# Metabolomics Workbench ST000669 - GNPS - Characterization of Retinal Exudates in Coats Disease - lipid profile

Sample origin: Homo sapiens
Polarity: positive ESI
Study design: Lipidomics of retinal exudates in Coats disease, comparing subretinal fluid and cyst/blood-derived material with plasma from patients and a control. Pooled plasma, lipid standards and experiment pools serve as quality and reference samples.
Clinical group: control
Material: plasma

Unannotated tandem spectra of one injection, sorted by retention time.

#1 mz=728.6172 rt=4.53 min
113.1317:3 149.0233:40 167.0339:11 261.1475:5 279.1595:13 391.2843:100

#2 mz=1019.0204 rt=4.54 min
343.3493:5 344.3504:100 681.6830:81 1019.0203:18

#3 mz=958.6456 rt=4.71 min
335.1775:3 509.1850:9 565.2475:11 621.3080:100 958.6420:32

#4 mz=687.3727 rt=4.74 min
627.3183:100 645.3253:53 646.3020:18 687.3737:5

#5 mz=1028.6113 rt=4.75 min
391.2839:2 509.1864:5 565.2482:8 621.3105:100 638.3358:36 1028.6150:10

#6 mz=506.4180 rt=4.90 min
88.1130:100 116.1445:5 321.1266:6 377.1902:12 418.3624:5 433.1294:5 433.1675:4 433.2307:5 433.2583:8 471.2257:10 488.3969:4 489.1988:8 489.2550:8 489.3103:33

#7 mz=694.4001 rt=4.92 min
74.0977:11 184.0724:1 185.0793:1 565.2202:1 579.5347:17 621.3139:8 677.3718:2 677.5150:1 692.1697:1 694.3992:100

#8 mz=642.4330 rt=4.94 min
105.0698:15 385.2945:6 456.1328:3 505.3539:8 511.1859:3 512.1931:5 513.1965:8 519.3282:2 568.2625:3 569.2615:9 624.3115:3 625.3223:58 625.4112:100 642.4388:52

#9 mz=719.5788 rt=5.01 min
124.9992:3 184.0732:100 185.0794:4 385.1043:3 447.3174:3 463.3279:4 465.3463:32 642.4886:2 659.2603:5 659.3131:3 689.4195:3 701.5389:5 701.5612:7 701.6024:3

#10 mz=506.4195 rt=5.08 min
88.1119:100 102.1313:5 116.1484:13

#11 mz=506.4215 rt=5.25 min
57.0726:3 88.1133:100 102.1249:3 116.1439:13 405.2928:28 405.3141:3 446.3324:11 453.2303:14 465.3271:4 471.2323:15

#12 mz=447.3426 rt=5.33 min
71.0861:3 85.1007:3 141.1639:4 149.0223:14 164.1043:3 202.1240:2 289.1807:3 307.1914:3 414.3777:2 429.3912:100 447.3473:17

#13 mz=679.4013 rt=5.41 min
59.0620:32 184.0726:100 185.0755:20 186.0804:2 187.0761:2 313.1515:2 337.1956:2 340.3362:3 340.3591:8 621.3422:26 662.4495:2

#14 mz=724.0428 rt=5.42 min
146.9823:2 500.4860:4 540.4741:72 541.4834:8 664.4655:100 665.4698:14 724.0419:10

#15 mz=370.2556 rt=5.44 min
109.0977:1 118.9184:6 136.9289:6 162.9451:19 180.9578:3 184.0710:4 222.0130:11 240.0237:6 262.2539:15 264.2690:4 294.2167:1 361.2316:2 361.2549:22 370.2567:100

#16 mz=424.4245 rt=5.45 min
59.0618:100 89.0617:4 123.1200:4 239.1472:13 389.2621:5 407.2532:5 407.3842:10 424.4300:58

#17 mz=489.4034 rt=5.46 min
59.0619:24 327.2519:5 335.1216:5 360.2179:2 431.3507:9 472.3302:4 489.4091:100

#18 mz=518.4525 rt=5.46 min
59.0655:4 88.1119:47 128.1199:2 222.1424:6 421.3333:3 421.3586:8 431.3558:25 459.2552:9 501.2888:3 518.4567:100

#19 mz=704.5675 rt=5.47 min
124.9989:1 184.0728:27 185.0776:9 186.0773:10 187.0828:2 686.5579:2 701.5571:2 704.5694:100

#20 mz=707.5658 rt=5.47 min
86.0967:1 184.0713:1 413.2593:1 492.4877:2 494.4879:2 500.4766:2 518.4971:1 524.4995:11 647.2157:1 648.4963:24 677.9847:2 707.5649:100

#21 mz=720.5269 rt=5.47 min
184.0717:5 313.1442:1 313.1590:1 346.0124:2 381.2887:1 500.4777:8 518.4825:2 518.5013:2 647.3914:2 690.9954:11 720.5320:100

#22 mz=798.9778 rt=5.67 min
113.1360:3 149.0229:43 167.0344:14 184.0732:44 279.1562:15 352.3548:7 391.2829:100 796.0963:3

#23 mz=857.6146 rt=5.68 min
74.0974:100 184.0727:19 219.1727:24 393.2857:48

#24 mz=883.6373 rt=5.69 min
100.1129:36 220.1820:7 437.1904:10 603.5441:7 604.5445:31 605.5275:38 606.5126:15 606.5466:100 665.3439:13 782.5549:13 821.5132:24 866.5161:20 866.5714:28 866.6031:7

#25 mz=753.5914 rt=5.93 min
146.9823:4 184.0735:58 547.4756:4 548.4766:4 570.4594:22 620.4800:4 666.4753:5 667.4870:4 694.4476:23 703.5859:13 704.5790:12 725.5662:12 726.5598:11 753.5913:100

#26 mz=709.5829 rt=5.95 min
184.0731:1 496.5003:1 502.4860:2 520.4998:1 526.5155:11 650.5098:28 707.3024:1 707.3286:1 709.5821:100

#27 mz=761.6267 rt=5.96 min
184.0724:34 185.0763:2 703.5733:100

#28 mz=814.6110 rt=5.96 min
184.0724:25 629.5405:6 631.4657:4 631.4807:3 755.4493:8 756.5502:100 780.5632:4 781.5797:3 814.6049:23

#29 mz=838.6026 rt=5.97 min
184.0733:16 653.5460:2 778.4995:2 780.5530:100 838.6047:27

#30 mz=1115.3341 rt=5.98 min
542.4877:4 666.4873:15 667.4653:2 703.5769:5 723.0468:2 725.5051:2 725.5538:73 726.5627:14 743.4759:2 744.4999:2 802.5287:20 803.5391:2 1084.8378:5 1115.3334:100

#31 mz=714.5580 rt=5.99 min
184.0730:47 502.5083:2 520.5159:3 542.4966:25 573.4871:19 666.4824:39 685.0148:4 703.5743:100 714.5668:64

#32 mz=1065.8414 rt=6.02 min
184.0719:16 520.5187:3 666.4780:8 703.5767:87 704.5708:6 714.5444:2 725.5257:8 725.5579:37 1065.8461:100

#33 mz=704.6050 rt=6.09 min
124.9997:3 184.0732:100 185.0765:22 686.5693:4

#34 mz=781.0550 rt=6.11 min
124.9998:4 184.0732:100 756.5512:3 757.5557:2 778.5378:3 781.0529:3

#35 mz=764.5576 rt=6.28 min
184.0736:11 579.5341:16 623.5032:100 706.5367:2

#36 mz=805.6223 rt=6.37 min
146.9812:7 184.0728:75 600.5073:9 621.4832:15 622.4888:92 745.4760:10 746.4805:100 759.5667:6 782.5650:19 783.5703:11 784.5712:10

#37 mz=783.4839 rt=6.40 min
86.0975:3 125.0000:7 184.0729:100 185.0762:41 781.0693:9

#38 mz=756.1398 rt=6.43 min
124.9998:4 184.0722:100 734.5621:7 753.5603:4 754.1250:4

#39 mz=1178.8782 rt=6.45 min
184.0726:14 758.5667:100 759.5699:41 782.5663:85 783.5684:47 784.5741:2 806.5666:20 807.5685:12 808.5809:10

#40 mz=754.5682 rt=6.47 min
86.0958:1 184.0730:35 185.0733:2 549.4951:1 571.4679:1 599.5098:1 695.4775:1 732.5543:23 733.5572:20 754.5682:100

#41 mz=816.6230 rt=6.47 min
184.0732:19 758.5684:100 808.5844:2

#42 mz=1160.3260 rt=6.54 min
184.0730:15 718.5992:4 721.4866:5 758.5702:77 759.5683:10 770.5649:4 780.5513:100 781.5547:22 782.5643:33 783.5673:6 784.5819:5 804.5529:49 805.5460:4 1160.3396:86

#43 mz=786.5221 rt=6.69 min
124.9998:3 184.0733:100 185.0765:39 186.0779:16 784.0809:5

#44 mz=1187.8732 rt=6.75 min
184.0728:21 758.5707:34 759.5757:23 772.5834:19 773.5845:11 782.5674:14 784.5848:100 785.5906:46 806.5670:36 807.5658:24 808.5835:50 809.5878:24 810.5908:10 1187.8646:67

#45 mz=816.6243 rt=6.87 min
184.0730:35 633.5250:4 757.5153:16 758.5677:100

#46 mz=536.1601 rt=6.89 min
147.0640:7 149.0456:6 207.0297:3 221.0849:6 223.0641:5 265.0204:2 281.0494:86 299.0607:12 326.9623:8 341.0139:12 415.0347:36 503.1068:33 519.1368:26 536.1675:100

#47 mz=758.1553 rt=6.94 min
124.9999:3 184.0731:100

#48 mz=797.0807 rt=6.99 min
124.9989:3 184.0731:100 185.0763:14 186.0773:5 723.4916:3 760.5867:24 761.5886:20 766.5716:8 773.5053:4 774.5123:3 782.5657:25 783.5719:19 784.5914:4 797.0742:28

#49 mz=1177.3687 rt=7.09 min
184.0733:17 758.5684:29 760.5864:38 761.5931:10 782.5682:36 783.5717:7 784.5890:15 786.6041:100 787.6003:26 808.5815:58 809.5886:8 810.5994:58 811.5993:9 1177.3722:74

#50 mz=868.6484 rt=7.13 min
184.0727:14 810.5986:100 868.6580:23

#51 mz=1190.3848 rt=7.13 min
184.0732:18 760.5861:34 761.5741:9 782.5774:9 784.5793:13 786.5987:100 787.6014:28 808.5808:75 809.5847:10 810.6013:57 811.6017:12 832.5840:8 834.5988:8 1190.3800:77

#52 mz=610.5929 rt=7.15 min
59.0617:18 264.2826:5 312.2559:4 533.4643:5 575.4780:12 593.4792:2 593.5118:4 610.5910:100

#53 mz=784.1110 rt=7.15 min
125.0003:4 184.0732:100 185.0756:5 186.0765:3 724.5094:2 758.5643:2 760.5817:10 761.5816:14 762.5844:14 763.5964:10 764.6158:2 765.6155:3 780.5537:2

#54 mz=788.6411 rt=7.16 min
124.9997:5 184.0728:100 185.0762:49 186.0778:21 786.0856:7

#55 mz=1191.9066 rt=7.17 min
184.0737:12 760.5876:5 761.5854:3 786.6010:100 787.6039:53 788.6029:5 808.5862:4 809.5832:7 810.5965:53 811.6040:26 812.6144:2 836.6147:3 1191.8896:13

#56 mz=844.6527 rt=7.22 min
184.0729:16 786.5999:100 844.6419:25

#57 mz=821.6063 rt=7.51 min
184.0735:100 185.0766:13 762.6018:5 763.6028:63 786.6002:3 787.5974:3 808.5859:3 812.6169:31 813.6208:30

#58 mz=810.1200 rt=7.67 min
184.0741:100 626.5334:11 627.5349:23 750.5163:10 751.5291:32 785.6483:9 786.6114:11 788.6245:16 789.6136:16 790.6274:12 807.6124:7 807.6482:7 808.5850:17 810.1146:18

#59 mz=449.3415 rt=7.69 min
59.0627:66 59.0882:5 449.3478:100

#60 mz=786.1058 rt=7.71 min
124.9998:4 184.0733:100 767.6399:2
